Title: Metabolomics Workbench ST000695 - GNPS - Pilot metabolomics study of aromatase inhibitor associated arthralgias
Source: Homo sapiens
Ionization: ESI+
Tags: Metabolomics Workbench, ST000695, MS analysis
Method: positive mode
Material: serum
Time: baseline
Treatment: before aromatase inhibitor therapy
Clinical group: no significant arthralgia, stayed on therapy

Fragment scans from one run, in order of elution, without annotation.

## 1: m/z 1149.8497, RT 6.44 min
mz,intensity
758.5681,100
782.5681,49
759.5713,48
783.5718,23
184.0730,9
781.5505,2
1149.8378,2
760.5751,2
780.5512,2
784.5793,1

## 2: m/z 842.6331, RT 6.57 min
mz,intensity
784.5829,100
842.6332,18
184.0730,11

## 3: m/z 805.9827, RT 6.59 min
mz,intensity
785.5863,100
784.5833,90
184.0732,53
786.5895,21
185.0761,4
759.5706,3
758.5681,3
747.5714,2
747.4909,1
783.5662,1

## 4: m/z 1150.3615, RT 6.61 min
mz,intensity
758.5663,100
784.5822,57
731.5999,20
732.6070,13
184.0730,10
759.5717,7
785.5835,6
783.5616,2
782.5717,2
733.6176,1

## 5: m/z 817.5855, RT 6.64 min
mz,intensity
817.5938,100
759.5695,46
184.0730,26
808.5829,24
809.5850,22
758.5687,3
185.0764,3
784.5892,2
785.5850,1
810.5884,1

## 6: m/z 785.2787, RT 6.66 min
mz,intensity
184.0729,100
185.0760,18
125.0000,5
783.0607,5
86.0976,2
767.5770,2
782.0675,1

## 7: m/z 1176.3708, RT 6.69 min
mz,intensity
784.5818,100
785.5872,17
766.5698,11
758.5690,9
767.5778,9
184.0735,7
808.5827,7
810.5961,5
809.5878,5
759.5709,5

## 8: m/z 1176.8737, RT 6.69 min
mz,intensity
784.5822,100
785.5861,52
184.0730,8
758.5662,8
767.5720,7
810.5925,7
766.5724,7
759.5733,6
786.5899,5
768.5824,4

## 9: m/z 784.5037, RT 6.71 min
mz,intensity
184.0725,100
782.0649,20
124.9994,7
184.9610,3
86.0975,3
496.3376,3
522.3527,3
601.5158,2
766.5689,2
185.0740,2

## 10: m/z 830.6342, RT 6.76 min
mz,intensity
772.5841,100
830.6395,25
184.0736,13
771.4910,5
647.5018,4

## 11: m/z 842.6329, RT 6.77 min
mz,intensity
784.5840,100
842.6327,23
184.0731,11

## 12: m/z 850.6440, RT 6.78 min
mz,intensity
792.5877,100
850.6390,19
184.0728,10

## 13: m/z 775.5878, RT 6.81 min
mz,intensity
184.0730,100
760.5831,94
772.5811,90
386.2764,86
773.5856,80
385.2724,78
761.5894,73
634.5258,40
390.2760,37
391.2804,31

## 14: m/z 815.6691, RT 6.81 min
mz,intensity
815.6591,100
757.6169,37
184.0735,28
756.5106,6
632.5053,2
797.6609,2
186.0781,2
185.0778,2
770.5995,1
610.5261,1

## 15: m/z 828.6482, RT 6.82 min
mz,intensity
770.5956,100
828.6543,74
184.0734,30
769.5852,16
185.0744,8
769.6094,8
760.5764,6
810.6268,2
798.5651,1
186.0773,1

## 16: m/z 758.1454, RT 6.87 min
mz,intensity
184.0734,100
124.9991,3
739.6046,2
86.0982,2
185.0766,1

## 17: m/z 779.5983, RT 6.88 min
mz,intensity
760.5820,100
504.3411,39
720.5298,36
184.0740,32
478.3272,30
761.5853,27
596.5364,18
651.4385,13
638.5508,13
577.5252,11

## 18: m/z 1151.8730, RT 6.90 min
mz,intensity
760.5817,100
782.5620,94
1151.8628,69
761.5875,58
783.5698,45
184.0744,16
784.5767,11
762.5788,9
758.5737,9
748.5745,7

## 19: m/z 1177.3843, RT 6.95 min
mz,intensity
760.5833,100
810.5978,45
834.5966,37
1177.3673,30
761.5807,25
784.5782,22
811.5992,20
782.5665,17
783.5737,15
786.5890,15

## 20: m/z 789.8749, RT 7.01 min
mz,intensity
184.0730,100
185.0758,43
186.0774,30
787.0761,6
187.0798,3

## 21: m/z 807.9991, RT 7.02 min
mz,intensity
787.6006,100
786.5970,92
184.0727,51
788.6038,21
185.0756,4

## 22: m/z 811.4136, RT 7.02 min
mz,intensity
184.0726,100
185.0757,30
808.9895,10
124.9995,4
86.0976,2
525.3740,2

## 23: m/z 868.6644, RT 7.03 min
mz,intensity
810.5979,100
184.0725,11

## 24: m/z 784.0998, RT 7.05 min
mz,intensity
184.0731,100
185.0766,3
125.0002,2
760.5872,2
762.5957,2
765.6166,2
761.5891,2
782.5689,2
86.0975,1
763.5887,1

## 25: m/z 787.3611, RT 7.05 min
mz,intensity
184.0727,100
185.0757,25
785.0739,8
124.9998,7
86.0978,3
524.3698,2
525.3735,2
784.0775,1
604.5349,1
166.0622,1

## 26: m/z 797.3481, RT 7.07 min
mz,intensity
788.6029,100
184.0728,72
786.5997,67
787.6019,66
789.6074,65
790.6078,20
185.0752,11
749.5087,6
625.5151,5
186.0775,5

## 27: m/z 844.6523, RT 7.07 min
mz,intensity
786.5992,100
844.6490,17
184.0731,11

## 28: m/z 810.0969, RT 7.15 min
mz,intensity
184.0731,100
786.6002,4
808.5793,3
787.6000,3
750.5108,3
626.5202,3
807.9927,2
810.0895,2
124.9994,2
791.6414,1

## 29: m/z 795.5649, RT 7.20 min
mz,intensity
786.5997,100
787.6030,74
184.0733,46
654.5517,5
185.0760,4
760.5803,1

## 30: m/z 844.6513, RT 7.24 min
mz,intensity
786.5992,100
844.6479,19
184.0732,11
